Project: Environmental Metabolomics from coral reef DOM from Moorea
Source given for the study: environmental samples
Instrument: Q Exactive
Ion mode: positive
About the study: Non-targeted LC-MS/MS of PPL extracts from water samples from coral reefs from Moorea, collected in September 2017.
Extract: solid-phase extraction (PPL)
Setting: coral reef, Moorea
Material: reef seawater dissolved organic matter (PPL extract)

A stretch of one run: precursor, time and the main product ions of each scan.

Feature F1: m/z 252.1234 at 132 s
[(102.0551,39); (162.0915,20); (188.1072,32); (205.1011,24); (206.0816,37); (206.1185,27); (216.1021,41); (234.0751,31); (234.1129,999); (234.1509,33); (252.1234,321)]

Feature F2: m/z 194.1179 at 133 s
[(80.0497,13); (101.0598,12); (107.0492,21); (124.0396,8); (124.0507,14); (134.0966,7); (135.0442,235); (136.0759,17); (137.0837,7); (148.0756,13); (148.1122,65); (162.0917,31); (166.0866,18); (176.0714,23); (176.1073,310); (176.1427,33); (194.1181,999)]

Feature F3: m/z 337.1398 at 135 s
[(120.0809,26); (124.0757,14); (161.0962,15); (189.0913,22); (205.0976,14); (247.1089,29); (257.1291,13); (273.1224,38); (274.1086,22); (275.1398,51); (277.1181,37); (287.1028,23); (291.0958,26); (291.1324,46); (301.1183,138); (302.1016,13); (305.1129,50); (319.0923,23); (319.1287,300); (319.1644,40); (320.1113,44); (337.1401,999)]

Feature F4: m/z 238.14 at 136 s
[(88.0759,171); (121.0650,25); (149.0600,999); (178.1228,95); (192.1021,21); (220.0972,67); (220.1324,51)]

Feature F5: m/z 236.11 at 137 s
[(117.0546,31); (159.0655,999); (172.1123,43); (174.1277,24); (190.1229,26); (200.1073,109); (218.0816,24); (218.1182,176); (218.1513,31)]

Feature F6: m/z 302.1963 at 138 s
[(81.0701,65); (84.0810,40); (102.0915,999); (123.1169,282); (128.1071,39); (302.1963,700)]

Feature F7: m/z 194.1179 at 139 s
[(80.0498,14); (91.0545,5); (101.0600,13); (107.0493,16); (124.0394,15); (124.0509,15); (134.0968,6); (135.0441,198); (136.0758,25); (137.0836,22); (148.0757,14); (148.1119,54); (149.0710,6); (152.0703,6); (152.0816,6); (162.0555,6); (162.0916,32); (166.0864,31); (176.0708,22); (176.1072,244); (176.1425,40); (194.1181,999)]

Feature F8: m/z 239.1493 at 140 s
[(89.0598,999); (133.0860,453); (151.0966,34); (177.1124,44); (195.1230,28); (239.1497,103)]

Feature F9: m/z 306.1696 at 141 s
[(169.1101,513); (170.1134,755); (171.1168,199); (288.1250,18); (288.1606,20); (306.1695,999)]

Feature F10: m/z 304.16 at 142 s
[(167.1034,242); (168.1068,912); (169.1101,999); (170.1134,319); (171.1172,22); (304.1598,879)]

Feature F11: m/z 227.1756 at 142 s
[(79.0545,21); (83.0859,8); (93.0702,8); (96.0808,179); (97.0650,7); (100.1122,145); (107.0858,7); (113.1073,31); (114.0915,133); (115.0755,11); (121.0651,7); (121.1012,6); (126.0555,6); (149.0604,7); (163.0756,9); (167.0701,7); (181.0855,6); (195.1128,7); (209.0805,6); (209.1311,7); (209.1651,254); (227.1757,999)]

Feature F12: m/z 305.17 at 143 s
[(168.1067,395); (169.1101,999); (170.1134,615); (171.1167,86); (305.1656,552)]
